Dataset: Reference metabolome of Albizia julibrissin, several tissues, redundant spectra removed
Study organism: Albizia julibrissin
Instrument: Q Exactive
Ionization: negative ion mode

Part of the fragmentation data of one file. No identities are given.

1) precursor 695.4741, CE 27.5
strong (>30%): 59.0125 291.1963 309.2064
medium (5-30%): 71.0127 78.9578 151.0395 151.0755 162.0678 165.1280 171.1014 209.1537 211.1333 247.2056 309.1707 310.2092
weak (<5%): 57.0330 60.9585 73.0286 85.0279 89.0226 99.0072 113.0232 151.0032 152.0840 157.1178 163.1125 177.0917 179.1432 181.1229 183.1378 207.1058 209.1185 310.1738 469.1686 523.8970

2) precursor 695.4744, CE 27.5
strong (>30%): 197.1177 309.2071
medium (5-30%): 59.0126 71.0127 111.0805 211.1335 263.2002 291.1960 310.2113 311.2234
weak (<5%): 69.0439 89.0236 113.0231 169.1236 198.1211 199.1335 293.2102 385.2638 385.4252 385.8046

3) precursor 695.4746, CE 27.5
strong (>30%): 59.0125 197.1181 309.2067
medium (5-30%): 61.9870 71.0126 78.9579 87.9402 89.0229 101.0227 111.0805 113.0236 171.1019 183.1660 209.1150 211.1328 234.1215 285.0584 291.1968 412.0183

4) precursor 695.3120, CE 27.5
strong (>30%): 59.0125 695.3101
medium (5-30%): 78.9578

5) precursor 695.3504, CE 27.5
strong (>30%): 85.0283 695.3521
medium (5-30%): 57.0333 59.0125 71.0126 72.9917 73.0282 75.0075 87.0076 99.0077 101.0233 113.0234 151.0029 166.0264 181.0500 399.1454 417.1560 677.2460
weak (<5%): 83.0128 89.0232 95.0128 109.0284 115.0026 137.0233 167.0332 175.0239 175.0393 191.0348 205.0506 206.0581 387.1017 387.1535 400.1495 402.1328 418.1606 665.2433

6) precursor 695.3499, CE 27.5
strong (>30%): 695.3517
medium (5-30%): 59.0125 71.0126 72.9919 73.0282 75.0074 85.0282 87.0075 99.0076 101.0233 113.0233 151.0028 166.0263 181.0498 399.1444 417.1554
weak (<5%): 55.0175 57.0332 83.0126 89.0232 95.0126 111.0078 115.0024 117.0184 137.0234 167.0329 175.0394 205.0500 369.0983 387.1035 387.1506 400.1477 402.1308 418.1603 665.2428 677.2461

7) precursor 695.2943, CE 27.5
strong (>30%): 319.1300 538.2196 587.2513 631.2398 663.2672 695.2890
medium (5-30%): 59.0125 73.0281 94.0286 96.9588 110.0600 122.0600 138.0550 150.0551 201.1026 229.0980 239.1188 279.1135 292.0851 301.1184 307.1088 350.0908 351.0991 404.1604 492.1772 506.1925 527.2294 533.2235 545.2421 569.2444 588.2557 603.2480 613.2269 632.2443 645.2562 664.2694

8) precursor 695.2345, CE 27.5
strong (>30%): 134.0364 136.0157 151.0392 160.0158 175.0393 337.0931
medium (5-30%): 59.0126 71.0126 132.0207 149.0598 193.0501 327.1237 338.0968 343.1183 357.1344 695.2349
weak (<5%): 85.0281 89.0233 101.0234 109.0286 113.0232 119.0492 121.0287 133.0288 135.0437 137.0241 161.0209 163.0391 176.0445 178.0267 191.0706 217.0506 651.3237

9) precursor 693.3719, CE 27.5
strong (>30%): 171.1019 211.1334 295.2279
medium (5-30%): 59.0126 71.0125 85.0282 89.0232 101.0232 113.0235 195.1383 235.0813 277.2175 296.2319 397.1360 415.1462
weak (<5%): 57.0333 61.9871 73.0283 78.9578 87.0076 97.0283 111.0443 119.0339 125.0235 152.9949 172.1060 179.0554 183.1022 183.1387 209.1178 212.1376 253.0931 407.1901 416.1478 447.2213 675.3453

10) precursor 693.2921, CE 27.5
strong (>30%): 255.0299 271.0250 300.0277 693.2918
medium (5-30%): 151.0032 243.0300 272.0291 301.0348
weak (<5%): 70.0050 163.0031 178.9981 227.0344 254.0225 256.0349

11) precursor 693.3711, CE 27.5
strong (>30%): 295.2279
medium (5-30%): 59.0126 71.0126 89.0232 101.0233 195.1386 277.2170 296.2313 397.1351 415.1458
weak (<5%): 73.0282 85.0283 87.0075 97.0285 113.0234 119.0338 125.0233 161.0448 171.1016 179.0555 211.1337 235.0815

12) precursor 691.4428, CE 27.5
strong (>30%): 59.0125
weak (<5%): 209.1186 277.2161 455.1716

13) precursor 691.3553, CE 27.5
strong (>30%): 59.0126 71.0126 293.2126 397.1354 415.1461
medium (5-30%): 85.0283 87.0076 89.0233 97.0283 101.0233 109.0647 113.0234 113.0962 119.0340 125.0235 161.0450 179.0555 207.1026 235.0820 235.1702 275.2020 294.2156
weak (<5%): 57.0334 72.9919 73.0284 78.9579 83.0127 95.0130 143.0341 163.1124 171.1019 211.1339 225.1137 253.0931 398.1400 691.3472

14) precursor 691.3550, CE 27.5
strong (>30%): 59.0126 71.0126 89.0232 101.0233 293.2125 397.1353 415.1460
medium (5-30%): 61.9871 73.0282 78.9578 85.0283 87.0077 97.0284 113.0233 119.0339 125.0235 143.0339 161.0444 179.0554 183.1384 207.1022 209.1179 235.0823 235.1699 253.0921 275.2018 294.2159
weak (<5%): 71.0489 72.9918 83.0126 109.0650 171.1022 211.1332 305.0874 398.1378 691.3465

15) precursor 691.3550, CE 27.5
strong (>30%): 293.2125
medium (5-30%): 59.0126 71.0126 89.0233 101.0233 113.0235 195.1385 223.1339 275.2013 294.2158 397.1354 415.1457
weak (<5%): 73.0281 85.0284 87.0077 97.0283 119.0341 125.0237 143.0345 161.0445 179.0553 235.0826

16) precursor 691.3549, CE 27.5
strong (>30%): 293.2123
medium (5-30%): 59.0125 71.0126 89.0232 101.0232 113.0234 195.1384 223.1334 294.2160 397.1355 415.1457
weak (<5%): 73.0281 85.0283 87.0075 119.0340 125.0232 143.0342 179.0551 235.0815 275.2019 398.1382

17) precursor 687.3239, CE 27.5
strong (>30%): 183.1385 687.3240
medium (5-30%): 59.0126 71.0125 72.9919 75.0076 85.0283 99.0077 113.0235 165.1278 209.1178 227.1281 511.2921 625.3253
weak (<5%): 57.0332 87.0075 89.0232 95.0130 115.0027 175.0236 184.1418 211.1340 477.1961 669.3130

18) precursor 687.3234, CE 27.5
strong (>30%): 59.0125 71.0125 89.0232 101.0231 113.0233
medium (5-30%): 72.9918 73.0283 83.0125 85.0281 87.0075 119.0339 131.0337 143.0341 149.0446 161.0448 179.0553 601.3226
weak (<5%): 57.0331 58.0046 61.9872 75.0073 95.0126 96.9589 99.0078 116.9273 125.0232 134.0363 137.0231 160.0156 179.0700 181.0870 209.1175 669.2692

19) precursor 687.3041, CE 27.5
strong (>30%): 80.9640 687.3051
medium (5-30%): 71.0126 75.0074 78.9848 79.9561 94.9797 134.9749 148.9905 152.9853 164.9855 225.0072
weak (<5%): 59.0124 61.9869 63.9612 73.0281 78.9578 85.0281 87.0075 97.0284 101.0235 106.9797 113.0233 122.9747 125.0236 171.1017 206.9956 207.1016 209.1173 211.1335 387.2558

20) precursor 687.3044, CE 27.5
strong (>30%): 80.9639 687.3057
medium (5-30%): 59.0124 61.9870 71.0125 78.9846 79.9561 94.9797 134.9746 148.9904 152.9849 164.9857 209.1174 225.0068
weak (<5%): 63.9610 73.0283 81.0335 85.0283 87.0077 106.9797 122.9744 125.0236 171.1015 179.9605 206.9964 211.1327 493.2873 679.9665

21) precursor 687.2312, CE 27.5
strong (>30%): 481.1521 555.1885 641.2291 687.2302
medium (5-30%): 78.9579 211.1351 438.1337 482.1545 495.1673 540.1681 556.1904 572.1545 586.1714 642.2297 643.2327 674.2214
weak (<5%): 59.0126 70.0090 166.2011 209.1181 214.8876 317.3258 542.5610 609.2029 623.7382

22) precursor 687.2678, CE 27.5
strong (>30%): 59.0125
medium (5-30%): 467.1729 541.2101 542.2132 627.2484 687.2685
weak (<5%): 255.2337 526.1901 558.1763 572.1927

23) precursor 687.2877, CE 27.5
strong (>30%): 191.0555
medium (5-30%): 87.0076 93.0333 163.0385 173.0444 337.0935
weak (<5%): 57.0331 59.0125 67.0176 71.0126 85.0284 111.0440 119.0494 145.0285 192.0589

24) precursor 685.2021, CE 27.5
strong (>30%): 79.9561 80.9639 225.0071 511.1852 685.1974
medium (5-30%): 59.0125 71.0125 85.0282 87.0077 88.9869 94.9797 113.0229 122.9746 164.9856 174.0160 206.9961 209.1173 299.0439 385.0822 427.1247 441.1421 510.1783 512.1876
weak (<5%): 78.9850 89.0231 125.0233 134.9751 137.0230 148.9907 182.9975 315.0390 371.0646 527.8342 667.1924

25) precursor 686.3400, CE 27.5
strong (>30%): 61.9870

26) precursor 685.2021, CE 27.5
strong (>30%): 79.9561 80.9639 225.0071 511.1852 685.1974
medium (5-30%): 59.0125 71.0125 85.0282 87.0077 88.9869 94.9797 113.0229 122.9746 164.9856 174.0160 206.9961 209.1173 299.0439 385.0822 427.1247 441.1421 510.1783 512.1876
weak (<5%): 78.9850 89.0231 125.0233 134.9751 137.0230 148.9907 182.9975 315.0390 371.0646 527.8342 667.1924

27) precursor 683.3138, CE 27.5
strong (>30%): 71.0126 683.3116
medium (5-30%): 59.0125 72.9919 75.0075 85.0282 87.0075 89.0232 99.0077 101.0233 113.0234 249.0608 253.1806 271.1915 433.2433
weak (<5%): 57.0331 73.0280 83.0125 88.9868 95.0126 108.0204 109.0284 115.0026 119.0337 119.0492 145.0285 152.0103 175.0237 183.1377 193.0500 267.0718 307.0832 315.1455 415.2354 521.1682 639.3209

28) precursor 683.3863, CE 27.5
strong (>30%): 683.3860
medium (5-30%): 59.0126 71.0125 72.9918 75.0074 85.0283 87.0076 99.0076 101.0232 113.0233 270.0169 271.0245 299.0195 300.0265 503.0830 504.0888
weak (<5%): 57.0333 73.0282 83.0125 89.0230 95.0125 115.0026 150.0311 151.0029 163.0385 165.0552 199.0391 227.0346 241.0134 243.0297 245.0096 255.0301 298.0113 301.0341 315.1464 489.1609

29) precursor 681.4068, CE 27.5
strong (>30%): 59.0126 71.0126 89.0232 101.0233 283.2644 397.1351 415.1460
medium (5-30%): 73.0282 83.0127 85.0283 87.0076 97.0284 113.0234 119.0340 125.0234 143.0340 161.0446 179.0556 235.0824 284.2678 398.1397
weak (<5%): 58.0047 72.9918 95.0127 99.0073 221.0659 253.0923 263.0768 277.2166 287.0768 305.0877 416.1481

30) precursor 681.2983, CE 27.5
strong (>30%): 59.0125 71.0125 223.1336 313.0355 397.1350 415.1456
medium (5-30%): 57.0333 73.0284 75.0075 83.0125 85.0282 87.0074 89.0232 99.0078 101.0234 113.0232 119.0339 125.0234 195.1391 205.1232 235.0819 314.0389 398.1388 621.2748
weak (<5%): 69.0330 72.9919 88.9864 95.0129 97.0283 161.0444 175.0389 179.0553 179.1434 185.1176 224.1375 622.2798

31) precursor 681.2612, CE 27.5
strong (>30%): 59.0125 71.0126 113.0233 267.0721 501.1979 681.2609
medium (5-30%): 72.9918 75.0075 85.0283 87.0076 89.0232 95.0125 99.0076 99.0440 101.0231 189.1277 207.1384 249.0610 251.1286 502.2000
weak (<5%): 57.0331 58.0046 73.0281 83.0126 103.0026 107.0855 115.0026 119.0341 121.0645 129.0181 175.0243 268.0775 325.1651 457.2072 483.1886 519.2068

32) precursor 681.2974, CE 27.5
strong (>30%): 59.0125 223.1335 397.1351
medium (5-30%): 71.0125 73.0283 85.0284 89.0233 97.0281 101.0233 113.0232 119.0339 125.0234 179.0552 195.1383 205.1227 224.1373 235.0816 398.1375 415.1454 621.2748
weak (<5%): 69.0332 75.0076 83.0126 87.0076 96.9590 99.0075 143.0342 145.0287 161.0240 161.0447 163.0394 167.1074 179.1436 305.0889 416.1489 622.2783

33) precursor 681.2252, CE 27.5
strong (>30%): 59.0125 637.2348
medium (5-30%): 71.0126 73.0283 75.0075 85.0284 89.0231 95.0126 99.0075 101.0234 113.0235 249.0617 638.2377
weak (<5%): 57.0332 72.9918 83.0126 87.0076 115.0027 117.0181 161.0445 167.1075 175.0236 267.0716 619.2230

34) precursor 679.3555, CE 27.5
strong (>30%): 679.3557
medium (5-30%): 59.0125 71.0126 72.9917 75.0075 85.0283 87.0076 99.0077 101.0232 113.0234 134.0364 193.0501
weak (<5%): 55.0175 57.0334 61.9869 69.0331 73.0283 83.0126 89.0232 95.0126 96.9590 111.0076 115.0027 116.9272 117.0180 117.0336 119.0491 125.0235 129.0186 150.0415 160.0157 163.0392 175.0239 175.0395 202.0261 503.3234

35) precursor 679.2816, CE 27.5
strong (>30%): 113.0233 679.2815
medium (5-30%): 59.0125 71.0125 72.9919 75.0074 85.0282 87.0076 89.0231 99.0076 101.0233 173.0448 589.2496
weak (<5%): 57.0332 69.9671 69.9712 73.0282 83.0125 95.0125 97.0283 111.0080 115.0026 117.0181 119.0338 129.0179 131.0339 157.0130 175.0236 191.0552 193.0345 208.8354 235.0450 590.2552 619.2581 643.2575 661.2717

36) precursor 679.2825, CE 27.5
strong (>30%): 59.0125 635.2918
medium (5-30%): 71.0126 72.9918 75.0075 85.0282 87.0075 89.0232 99.0076 101.0232 113.0234 636.2953
weak (<5%): 57.0334 73.0282 83.0125 95.0128 115.0024 117.0182 119.0491 129.0180 134.0367 160.0151 161.0445 175.0239 175.0394 193.0498 337.0924 377.0726

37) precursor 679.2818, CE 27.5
strong (>30%): 113.0233 679.2814
medium (5-30%): 59.0126 71.0125 72.9919 75.0075 85.0283 87.0075 89.0231 99.0076 101.0233 131.0344 173.0446 589.2497 619.2632
weak (<5%): 55.0175 55.9466 57.0332 73.0281 83.0126 95.0125 97.0284 103.0024 114.9632 115.0025 117.0183 119.0340 175.0237 191.0555 193.0346 199.8244 235.0459 412.8285 590.2497 643.2625 661.2722

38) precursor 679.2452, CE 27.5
strong (>30%): 59.0125 71.0126 85.0283 113.0234 267.0721 499.1823 679.2455
medium (5-30%): 72.9919 75.0075 87.0077 89.0231 95.0124 99.0077 101.0233 103.0025 161.1328 187.1119 205.1225 249.0615 455.1918 500.1840
weak (<5%): 57.0333 71.0710 73.0283 83.0126 114.0269 115.0026 117.0184 119.0341 129.0178 175.0239 231.0505 249.1129 268.0758 456.1938 481.1715

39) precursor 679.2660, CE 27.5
strong (>30%): 335.1249
medium (5-30%): 59.0125 71.0126 85.0284 113.0233 122.0600 136.0758 150.0551 229.0978 230.1199 257.0928 267.0721 273.1245 317.1143 336.1280 499.1817
weak (<5%): 75.0075 89.0231 96.9589 99.0076 136.0397 186.0913 201.0652 215.0808 228.1029 245.0929 249.0613 255.1140 455.1925 635.2948

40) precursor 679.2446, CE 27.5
strong (>30%): 59.0126 71.0126 85.0283 113.0234 267.0722 499.1826 679.2458
medium (5-30%): 72.9919 75.0075 87.0075 89.0233 95.0127 96.9589 98.9547 99.0077 101.0234 161.1327 187.1121 205.1229 249.0616 249.1132 255.0300 284.0324 455.1924 500.1853 635.1648
weak (<5%): 57.0332 73.0281 103.0027 115.0027 119.0337 135.0440 161.0235 175.0247 179.0342 481.1732
